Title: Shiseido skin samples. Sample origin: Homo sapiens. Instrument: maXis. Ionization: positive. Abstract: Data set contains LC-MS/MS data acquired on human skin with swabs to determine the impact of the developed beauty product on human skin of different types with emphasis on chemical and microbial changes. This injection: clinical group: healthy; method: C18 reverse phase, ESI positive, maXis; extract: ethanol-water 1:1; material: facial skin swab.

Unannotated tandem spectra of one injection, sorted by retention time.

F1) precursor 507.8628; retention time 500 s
mz: [117.0890, 133.0708, 177.1150, 243.1192, 245.1099, 363.2065, 373.2229, 374.2153, 380.7899, 499.8806]
intensity: [34, 37, 100, 45, 38, 39, 30, 35, 37, 58]

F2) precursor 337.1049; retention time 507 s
mz: [107.9666, 111.1164, 137.1046, 210.0963, 256.2615, 335.1844, 335.2677, 337.1074]
intensity: [10, 13, 9, 9, 12, 7, 7, 100]

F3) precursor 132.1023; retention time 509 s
mz: [86.0939, 98.9579, 100.0153, 106.0150, 115.9647, 117.9617, 120.0262, 132.0995]
intensity: [7, 20, 26, 38, 24, 26, 28, 100]

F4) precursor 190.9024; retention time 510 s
mz: [169.9449]
intensity: [100]

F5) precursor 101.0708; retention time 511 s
mz: [100.0441, 101.0729]
intensity: [22, 100]

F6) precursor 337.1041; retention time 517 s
mz: [101.0622, 261.0128, 297.8303, 322.8994, 335.2285, 337.1039]
intensity: [13, 2, 10, 5, 7, 100]

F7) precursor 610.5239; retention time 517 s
mz: [89.0620, 100.1247, 101.1002, 285.2813, 413.2723, 440.9479, 443.9329, 593.4933, 608.1362, 610.5181]
intensity: [29, 19, 20, 47, 22, 18, 18, 50, 26, 100]

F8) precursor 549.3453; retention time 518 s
mz: [115.9636, 296.2578, 301.2092, 370.8828, 439.3280, 451.3930, 469.3842, 470.3916, 537.0012, 547.4189]
intensity: [6, 8, 8, 6, 5, 5, 100, 39, 16, 8]

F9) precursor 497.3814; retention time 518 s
mz: [95.0860, 169.0440, 285.8192, 356.3098, 397.2894, 400.8262, 407.8187, 479.3633, 494.5660, 497.3803]
intensity: [29, 27, 44, 41, 82, 29, 31, 35, 35, 100]

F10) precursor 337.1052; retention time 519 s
mz: [103.0985, 125.0949, 178.9972, 227.2050, 258.8683, 300.9861, 321.3190, 331.9008, 335.2726, 337.1049]
intensity: [4, 4, 7, 4, 4, 4, 6, 4, 4, 100]

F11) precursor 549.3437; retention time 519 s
mz: [119.9530, 294.2949, 452.3719, 469.3834, 470.3898, 522.5740, 527.9947, 528.4874, 536.9960, 547.4342]
intensity: [6, 5, 10, 100, 21, 5, 5, 6, 15, 6]

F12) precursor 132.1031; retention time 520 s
mz: [86.0982, 132.1019]
intensity: [30, 100]

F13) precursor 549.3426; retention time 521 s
mz: [133.9795, 191.8972, 271.8871, 469.3864, 470.3867, 471.3940, 527.9893, 537.0059, 545.9509, 547.4152]
intensity: [7, 5, 6, 100, 29, 6, 6, 10, 6, 6]

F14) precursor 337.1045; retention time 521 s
mz: [324.9334, 335.2849, 337.1021]
intensity: [7, 13, 100]

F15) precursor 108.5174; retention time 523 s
mz: [77.0495, 86.5081, 106.0125]
intensity: [15, 100, 75]

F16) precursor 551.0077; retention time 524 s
mz: [85.0405, 117.9619, 215.0747, 233.1877, 255.2656, 296.2536, 325.2151, 408.2637, 469.3917, 537.0014]
intensity: [30, 32, 27, 27, 32, 27, 35, 33, 100, 55]

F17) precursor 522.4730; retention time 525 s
mz: [101.0975, 162.9079, 190.8983, 197.2429, 252.8430, 313.3084, 323.2411, 409.8424, 505.4464, 506.4429]
intensity: [21, 14, 40, 17, 16, 32, 27, 22, 100, 21]

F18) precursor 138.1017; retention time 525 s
mz: [97.0504, 138.0999]
intensity: [23, 100]

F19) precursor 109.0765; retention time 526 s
mz: [109.0773]
intensity: [100]

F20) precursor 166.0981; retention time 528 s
mz: [97.0642, 109.0756, 124.0869, 125.0822, 166.1006]
intensity: [16, 13, 7, 52, 100]

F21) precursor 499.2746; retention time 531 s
mz: [80.9493, 90.9796, 137.1372, 162.9051, 192.9476, 284.8103, 285.8205, 318.9909, 497.3721, 499.2757]
intensity: [13, 7, 9, 8, 7, 15, 7, 8, 11, 100]

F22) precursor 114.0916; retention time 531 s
mz: [113.0756, 114.0321, 114.0524, 114.0906]
intensity: [16, 6, 10, 100]

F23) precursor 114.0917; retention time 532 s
mz: [80.4640, 114.0920]
intensity: [2, 100]

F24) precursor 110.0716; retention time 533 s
mz: [109.0765, 110.0700, 110.2689]
intensity: [34, 100, 5]

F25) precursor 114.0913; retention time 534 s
mz: [113.0710, 113.1182, 114.0569, 114.0887]
intensity: [24, 5, 29, 100]

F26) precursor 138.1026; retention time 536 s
mz: [80.9446, 122.0840, 138.1000]
intensity: [18, 19, 100]

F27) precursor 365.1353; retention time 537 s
mz: [158.9631, 179.1003, 193.1609, 205.0847, 285.0983, 302.7095, 307.0855, 323.1894, 363.1341, 365.1321]
intensity: [16, 29, 20, 14, 26, 17, 12, 21, 15, 100]

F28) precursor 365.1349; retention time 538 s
mz: [99.0719, 117.0930, 149.0273, 170.0683, 188.9820, 203.9860, 236.0677, 303.2349, 345.1869, 365.1321]
intensity: [26, 44, 31, 29, 41, 25, 28, 35, 25, 100]

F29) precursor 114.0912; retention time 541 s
mz: [113.0691, 113.1060, 114.0703, 114.0906]
intensity: [15, 15, 17, 100]

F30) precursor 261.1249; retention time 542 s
mz: [123.0433, 144.0828, 192.8766, 215.1198, 219.1361, 225.1530, 234.1230, 236.8958]
intensity: [31, 100, 16, 52, 29, 53, 51, 54]

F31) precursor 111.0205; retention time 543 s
mz: [98.9647]
intensity: [100]

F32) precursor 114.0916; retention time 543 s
mz: [97.0634, 114.0919]
intensity: [4, 100]

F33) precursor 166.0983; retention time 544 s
mz: [112.0871, 124.0833, 129.8904, 166.1001]
intensity: [16, 53, 16, 100]

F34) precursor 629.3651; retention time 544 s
mz: [81.0683, 261.1266, 373.0682, 451.3686, 451.3882, 509.4216, 510.4122, 608.7626, 627.4647, 629.3655]
intensity: [7, 7, 7, 8, 7, 32, 11, 6, 9, 100]

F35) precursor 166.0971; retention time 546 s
mz: [107.0628, 124.0926, 125.0806, 166.1008]
intensity: [27, 39, 19, 100]

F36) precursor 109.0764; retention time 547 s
mz: [108.5152, 109.0777]
intensity: [24, 100]

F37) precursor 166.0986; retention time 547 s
mz: [82.0659, 125.0778, 166.0955]
intensity: [22, 17, 100]

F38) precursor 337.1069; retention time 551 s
mz: [87.0816, 89.0618, 107.0652, 167.1419, 188.9102, 203.0383, 225.1267, 321.2377, 337.1077]
intensity: [9, 8, 4, 6, 8, 6, 10, 6, 100]

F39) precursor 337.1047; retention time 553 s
mz: [190.9006, 201.0212, 204.0908, 268.9733, 318.9492, 319.2791, 335.2225, 337.1056]
intensity: [14, 21, 12, 14, 15, 16, 20, 100]

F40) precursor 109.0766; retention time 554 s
mz: [100.5108, 109.0761]
intensity: [13, 100]

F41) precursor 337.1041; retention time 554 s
mz: [107.9648, 119.0475, 207.1735, 308.9240, 335.2168, 337.1090]
intensity: [4, 6, 9, 16, 5, 100]

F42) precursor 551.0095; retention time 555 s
mz: [135.9649, 166.1108, 215.1009, 248.9916, 249.1382, 299.0602, 469.4627, 529.6193, 537.0068, 538.4886]
intensity: [24, 32, 28, 25, 28, 39, 31, 30, 100, 42]

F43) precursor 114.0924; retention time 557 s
mz: [113.0759, 114.0569, 114.0914]
intensity: [19, 17, 100]

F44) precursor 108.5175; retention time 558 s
mz: [99.8783]
intensity: [100]

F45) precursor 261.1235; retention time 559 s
mz: [202.1299, 243.8857, 244.0941, 259.1972]
intensity: [73, 65, 52, 100]

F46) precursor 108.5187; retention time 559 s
mz: [99.5096]
intensity: [100]

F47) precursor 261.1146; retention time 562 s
mz: [235.9150, 261.1153]
intensity: [21, 100]

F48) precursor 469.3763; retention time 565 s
mz: [138.9313, 143.0881, 231.1953, 275.1186, 286.8488, 287.1652, 300.9571, 381.2155, 467.2707, 469.3787]
intensity: [14, 24, 17, 13, 16, 14, 11, 14, 14, 100]

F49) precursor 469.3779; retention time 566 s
mz: [90.9751, 95.0830, 162.0524, 162.9421, 174.1555, 284.8107, 288.1798, 303.1255, 441.8605, 469.3780]
intensity: [6, 8, 10, 11, 6, 6, 8, 7, 8, 100]

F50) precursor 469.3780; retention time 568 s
mz: [104.9729, 117.0937, 125.1308, 154.0839, 190.9117, 283.1213, 287.1808, 433.4723, 467.4987, 469.3764]
intensity: [11, 11, 7, 11, 9, 8, 13, 11, 11, 100]

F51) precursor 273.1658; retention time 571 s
mz: [190.0972, 213.2429, 240.2056, 249.9720, 273.1648]
intensity: [16, 21, 23, 15, 100]

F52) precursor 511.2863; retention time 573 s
mz: [111.1163, 142.9371, 142.9605, 144.9321, 158.9659, 160.9518, 162.0436, 179.0667, 319.8127, 341.0910]
intensity: [16, 100, 14, 16, 22, 20, 15, 14, 15, 14]

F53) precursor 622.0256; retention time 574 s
mz: [177.1148, 206.1405, 239.1396, 382.2847, 389.2506, 505.3389, 505.3747, 540.0079, 615.0380, 622.0252]
intensity: [28, 50, 30, 30, 49, 29, 28, 27, 30, 100]

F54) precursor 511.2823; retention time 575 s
mz: [142.9386, 160.9509, 176.0670, 233.1740, 313.2164, 346.1409, 466.7944, 469.3718, 470.3753, 509.5068]
intensity: [100, 5, 4, 4, 3, 5, 3, 10, 4, 3]

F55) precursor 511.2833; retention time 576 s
mz: [142.9394, 160.9477, 172.0786, 191.9001, 281.1600, 295.1604, 303.1242, 465.7771, 469.3792, 511.2760]
intensity: [100, 12, 9, 6, 8, 5, 6, 7, 7, 19]

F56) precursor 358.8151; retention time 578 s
mz: [85.1083, 163.0754, 190.9024, 208.9099, 305.9517, 357.2709]
intensity: [58, 40, 68, 100, 55, 49]

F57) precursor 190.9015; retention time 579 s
mz: [134.0586, 148.0837, 174.0716]
intensity: [39, 100, 84]

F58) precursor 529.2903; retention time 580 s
mz: [90.9775, 142.9383, 190.9025, 192.8983, 193.0166, 196.8700, 303.1523, 305.1620, 511.2837, 512.2853]
intensity: [12, 100, 13, 14, 11, 13, 11, 11, 71, 31]

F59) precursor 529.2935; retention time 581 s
mz: [142.9382, 158.9126, 191.9027, 209.9139, 353.0754, 396.9838, 509.5258, 511.2913, 527.3732, 529.2900]
intensity: [100, 27, 18, 24, 23, 19, 16, 45, 18, 32]

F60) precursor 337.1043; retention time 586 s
mz: [89.0595, 218.9319, 225.0924, 295.0053, 299.0027, 319.2646, 337.1057]
intensity: [10, 4, 6, 5, 8, 9, 100]

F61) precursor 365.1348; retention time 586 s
mz: [80.9462, 204.9552, 231.0839, 298.8426, 363.1630, 365.1364]
intensity: [15, 18, 12, 13, 17, 100]

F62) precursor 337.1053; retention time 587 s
mz: [97.0749, 132.9864, 190.9101, 217.1648, 274.2327, 277.1418, 319.2777, 335.1943, 335.2268, 337.1053]
intensity: [6, 5, 4, 7, 6, 4, 1, 4, 4, 100]

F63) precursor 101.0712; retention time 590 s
mz: [100.1145, 101.0715, 101.2627]
intensity: [16, 100, 7]

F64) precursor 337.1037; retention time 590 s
mz: [83.0217, 269.0010, 273.9887, 337.1048]
intensity: [8, 12, 15, 100]

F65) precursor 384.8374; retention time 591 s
mz: [216.9232, 218.0746, 218.9319, 248.0695, 383.1898, 383.2575, 383.3069]
intensity: [100, 57, 58, 68, 63, 13, 37]

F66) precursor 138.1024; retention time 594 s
mz: [98.0715, 138.1022]
intensity: [16, 100]

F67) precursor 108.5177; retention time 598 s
mz: [87.0038, 88.0237, 89.9583, 90.9493, 93.0450, 96.0070, 97.0102, 98.0134, 101.0080, 106.0156]
intensity: [36, 16, 26, 39, 19, 23, 47, 100, 18, 72]

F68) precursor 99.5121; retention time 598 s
mz: [79.0182, 81.9390, 87.0027, 87.9045, 88.0031, 88.0234, 89.0013, 90.9483, 97.0102, 97.0279]
intensity: [34, 8, 24, 8, 23, 90, 12, 8, 46, 100]

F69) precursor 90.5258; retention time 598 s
mz: [79.0165, 87.6728, 87.7261, 88.0232, 90.5247]
intensity: [40, 8, 15, 100, 35]

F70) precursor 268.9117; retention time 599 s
mz: [184.8834, 214.9129, 232.9281, 233.9332, 239.9203, 242.9284, 250.8964, 250.9381, 266.9105, 268.9083]
intensity: [16, 21, 15, 22, 15, 20, 15, 100, 22, 20]

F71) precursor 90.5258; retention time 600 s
mz: [74.9821, 77.0151, 79.0178, 80.0170, 88.0234]
intensity: [6, 9, 40, 2, 100]

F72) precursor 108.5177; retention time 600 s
mz: [87.0054, 88.0217, 89.9622, 90.9488, 96.0119, 97.0099, 98.0132, 99.0464, 100.0345]
intensity: [100, 20, 30, 92, 20, 41, 79, 6, 58]
